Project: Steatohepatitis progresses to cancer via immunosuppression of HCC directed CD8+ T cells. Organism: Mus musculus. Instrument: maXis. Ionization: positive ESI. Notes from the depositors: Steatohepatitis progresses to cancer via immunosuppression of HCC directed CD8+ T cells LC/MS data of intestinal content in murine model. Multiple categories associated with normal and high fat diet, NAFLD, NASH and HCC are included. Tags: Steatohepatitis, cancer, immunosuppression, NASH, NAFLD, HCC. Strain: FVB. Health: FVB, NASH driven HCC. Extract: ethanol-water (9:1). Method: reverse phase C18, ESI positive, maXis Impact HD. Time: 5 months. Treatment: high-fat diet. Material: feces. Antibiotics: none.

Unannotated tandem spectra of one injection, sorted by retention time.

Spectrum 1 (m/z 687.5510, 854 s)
No.	Mass	I(rel) (%)
1	223.1305	2
2	352.9107	2
3	438.1446	1
4	545.4214	1
5	667.4504	2
6	667.7734	3
7	684.5369	2
8	685.3180	1
9	685.5388	24
10	687.5549	100

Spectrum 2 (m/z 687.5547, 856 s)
No.	Mass	I(rel) (%)
1	175.0307	2
2	216.9206	1
3	380.0744	1
4	447.3812	1
5	545.4168	2
6	565.4557	2
7	667.7595	1
8	685.4416	3
9	685.5393	21
10	687.5589	100

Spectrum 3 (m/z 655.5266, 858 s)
No.	Mass	I(rel) (%)
1	426.1854	8
2	589.4642	6
3	591.4810	10
4	592.4670	6
5	637.1677	7
6	641.6144	6
7	651.6926	6
8	652.1873	9
9	653.5185	64
10	655.5336	100

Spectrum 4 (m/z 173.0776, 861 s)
No.	Mass	I(rel) (%)
1	130.0654	11
2	132.0712	9
3	133.9736	5
4	134.0787	9
5	134.0959	6
6	173.0779	100

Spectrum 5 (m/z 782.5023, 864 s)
No.	Mass	I(rel) (%)
1	148.0018	2
2	542.2695	3
3	611.5026	5
4	634.4778	2
5	778.5249	3
6	779.5225	2
7	779.5697	3
8	779.6334	2
9	780.4830	3
10	782.4988	100

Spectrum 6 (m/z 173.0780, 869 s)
No.	Mass	I(rel) (%)
1	130.0624	9
2	131.0790	5
3	173.0792	100

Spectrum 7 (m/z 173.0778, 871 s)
No.	Mass	I(rel) (%)
1	151.9436	7
2	173.0787	100

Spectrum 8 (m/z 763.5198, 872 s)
No.	Mass	I(rel) (%)
1	101.0717	100
2	102.1298	3
3	148.0030	14
4	502.2607	11
5	503.2621	3
6	520.2844	5
7	693.5618	7
8	760.5162	18
9	761.5220	8
10	763.5146	6

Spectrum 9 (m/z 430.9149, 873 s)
No.	Mass	I(rel) (%)
1	90.9756	9
2	158.9627	14
3	163.0060	8
4	191.0704	7
5	226.9495	100
6	261.1111	8
7	294.9507	11
8	299.7366	9
9	428.3078	9
10	428.3929	12

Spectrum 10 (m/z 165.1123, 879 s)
No.	Mass	I(rel) (%)
1	83.0612	6
2	107.0623	18
3	124.0714	9
4	124.0870	21
5	125.0771	15
6	138.1024	6
7	147.0849	10
8	148.0854	17
9	165.1114	100

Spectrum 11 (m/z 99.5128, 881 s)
No.	Mass	I(rel) (%)
1	74.9386	3
2	79.0001	4
3	88.0041	43
4	89.0015	21
5	89.0871	4
6	89.9973	6
7	97.0097	100
8	98.0072	38

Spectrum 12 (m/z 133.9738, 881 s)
No.	Mass	I(rel) (%)
1	74.9394	11
2	92.9495	12
3	98.0101	9
4	115.9634	100
5	116.9710	13
6	117.9607	12
7	122.9647	15
8	123.0450	10
9	123.9681	13
10	133.9749	75

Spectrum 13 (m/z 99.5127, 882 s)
No.	Mass	I(rel) (%)
1	79.0013	3
2	79.9984	3
3	86.9432	3
4	87.0037	12
5	88.0048	52
6	89.0025	8
7	92.9493	2
8	97.0099	100
9	98.0069	24

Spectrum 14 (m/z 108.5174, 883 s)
No.	Mass	I(rel) (%)
1	78.0009	19
2	86.0059	7
3	87.0050	71
4	95.0338	5
5	96.0098	100
6	96.9931	8
7	97.0075	7
8	98.0134	66
9	99.9557	13
10	105.0155	11

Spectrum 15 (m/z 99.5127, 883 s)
No.	Mass	I(rel) (%)
1	79.0005	8
2	87.0046	42
3	88.0054	41
4	90.9519	8
5	92.0354	5
6	92.9437	5
7	95.9944	5
8	96.0114	14
9	97.0094	100
10	98.0078	20

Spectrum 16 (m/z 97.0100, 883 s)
No.	Mass	I(rel) (%)
1	78.0000	6
2	82.9985	4
3	87.0051	100
4	89.0077	4
5	90.9486	8
6	97.0090	6

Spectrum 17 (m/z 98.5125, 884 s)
No.	Mass	I(rel) (%)
1	78.0024	5
2	86.9832	2
3	87.0048	100
4	88.0029	11
5	89.0068	3
6	90.0049	3
7	90.9472	8
8	93.0050	4
9	96.0101	66
10	97.0107	21

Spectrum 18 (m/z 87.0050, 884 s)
No.	Mass	I(rel) (%)
1	84.0163	20
2	87.0047	100

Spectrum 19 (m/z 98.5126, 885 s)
No.	Mass	I(rel) (%)
1	77.0037	3
2	78.0008	11
3	86.0069	11
4	87.0049	100
5	88.0046	2
6	90.9479	5
7	95.0129	8
8	96.0095	82
9	97.0086	12

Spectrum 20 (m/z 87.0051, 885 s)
No.	Mass	I(rel) (%)
1	84.0178	18
2	85.0067	20
3	87.0051	100

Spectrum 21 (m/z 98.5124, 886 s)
No.	Mass	I(rel) (%)
1	77.9998	7
2	86.0070	3
3	87.0051	100
4	88.0038	3
5	90.9484	6
6	95.0135	9
7	96.0099	73
8	97.0098	5

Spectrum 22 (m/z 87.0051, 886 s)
No.	Mass	I(rel) (%)
1	85.0082	39
2	87.0047	100

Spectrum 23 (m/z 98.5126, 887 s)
No.	Mass	I(rel) (%)
1	78.0002	10
2	86.0069	7
3	87.0053	100
4	90.9471	7
5	95.0111	6
6	96.0098	80
7	97.0111	4

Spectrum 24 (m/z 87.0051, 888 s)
No.	Mass	I(rel) (%)
1	78.0013	11
2	80.9418	9
3	84.0148	22
4	85.0077	11
5	87.0056	100

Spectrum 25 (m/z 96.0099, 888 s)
No.	Mass	I(rel) (%)
1	77.0001	18
2	81.9395	17
3	86.0125	36
4	87.0033	29
5	94.0125	29
6	96.0094	100

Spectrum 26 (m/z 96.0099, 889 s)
No.	Mass	I(rel) (%)
1	84.0181	28
2	86.0079	100
3	87.0059	49
4	88.9518	14
5	94.0141	20

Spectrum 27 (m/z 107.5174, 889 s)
No.	Mass	I(rel) (%)
1	84.0168	7
2	86.0075	100
3	87.0065	38
4	88.9282	9
5	88.9565	13
6	95.0115	52
7	96.0112	31
8	96.0230	19
9	97.9528	10
10	98.0140	26

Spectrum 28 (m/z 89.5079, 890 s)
No.	Mass	I(rel) (%)
1	78.0006	8
2	86.0077	8
3	87.0051	100
4	88.0053	3

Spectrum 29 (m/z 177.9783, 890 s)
No.	Mass	I(rel) (%)
1	114.9703	52
2	117.9710	82
3	131.0019	100
4	135.9447	58
5	146.9584	65
6	153.9814	84
7	159.9733	76
8	162.9730	48
9	163.9600	60
10	167.0258	60

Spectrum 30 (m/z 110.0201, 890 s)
No.	Mass	I(rel) (%)
1	78.0003	11
2	86.0072	10
3	87.0051	100
4	95.0125	6
5	96.0098	66
6	97.0109	4
7	98.0144	15
8	99.0137	37
9	105.0152	7
10	110.0205	5

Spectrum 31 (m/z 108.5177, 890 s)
No.	Mass	I(rel) (%)
1	78.0007	9
2	86.0076	11
3	87.0050	100
4	95.0123	6
5	96.0097	62
6	99.0147	3
7	99.9476	3
8	105.0143	7

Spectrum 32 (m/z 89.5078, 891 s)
No.	Mass	I(rel) (%)
1	78.0001	9
2	86.0079	8
3	87.0051	100

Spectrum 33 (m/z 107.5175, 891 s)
No.	Mass	I(rel) (%)
1	77.0055	9
2	86.0089	100
3	87.0040	34
4	87.0871	9
5	88.9519	10
6	93.0213	33
7	95.0107	26
8	95.1122	9
9	96.0090	13
10	97.9498	12

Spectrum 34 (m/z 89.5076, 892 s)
No.	Mass	I(rel) (%)
1	78.0012	6
2	86.0075	11
3	87.0051	100

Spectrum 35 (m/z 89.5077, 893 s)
No.	Mass	I(rel) (%)
1	78.0000	8
2	82.9979	3
3	86.0071	7
4	87.0053	100

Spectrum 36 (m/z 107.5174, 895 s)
No.	Mass	I(rel) (%)
1	77.0008	39
2	86.0063	100
3	88.9505	28
4	93.0143	27
5	95.0114	58
6	96.0073	38
7	99.0117	17
8	100.9435	20
9	102.0275	21
10	104.0166	19

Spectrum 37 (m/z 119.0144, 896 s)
No.	Mass	I(rel) (%)
1	85.9461	22
2	99.0102	28
3	105.9480	18
4	107.0144	32
5	107.9308	21
6	108.0386	25
7	113.9642	89
8	116.0240	30
9	116.9718	23
10	119.0126	100

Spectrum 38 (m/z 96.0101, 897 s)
No.	Mass	I(rel) (%)
1	77.9996	13
2	82.9961	2
3	86.0080	12
4	87.0054	100
5	90.9477	9
6	96.0103	45

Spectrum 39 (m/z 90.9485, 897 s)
No.	Mass	I(rel) (%)
1	78.0016	9
2	81.9391	3
3	87.0057	100
4	88.9537	2
5	89.0031	2
6	90.9483	15

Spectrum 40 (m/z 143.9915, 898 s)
No.	Mass	I(rel) (%)
1	84.9605	44
2	97.9705	84
3	113.9642	100
4	114.9648	20
5	116.9704	28
6	118.9435	32
7	121.9637	59
8	122.0213	18
9	133.9754	20
10	136.9529	13

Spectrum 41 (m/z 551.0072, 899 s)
No.	Mass	I(rel) (%)
1	74.9328	13
2	115.9588	37
3	526.9949	100
4	527.4931	43
5	527.9984	21
6	529.0024	15
7	536.9910	18
8	538.5001	81
9	538.9968	21
10	539.5002	22

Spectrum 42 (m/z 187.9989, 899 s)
No.	Mass	I(rel) (%)
1	90.9486	20
2	97.9690	28
3	119.9742	30
4	135.9443	23
5	136.9533	25
6	145.9272	30
7	159.9707	22
8	163.9398	100
9	164.9854	22
10	181.9493	56

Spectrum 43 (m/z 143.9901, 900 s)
No.	Mass	I(rel) (%)
1	84.9603	22
2	97.9685	82
3	113.9631	100
4	115.9799	35
5	118.9424	22
6	121.9653	57
7	122.0197	23
8	123.9652	18
9	131.9728	46
10	141.9517	18

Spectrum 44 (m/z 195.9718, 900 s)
No.	Mass	I(rel) (%)
1	90.9484	43
2	100.9444	24
3	108.9563	21
4	131.0018	35
5	155.9754	75
6	166.9801	32
7	170.9740	33
8	171.9890	46
9	173.9812	100
10	194.1163	43
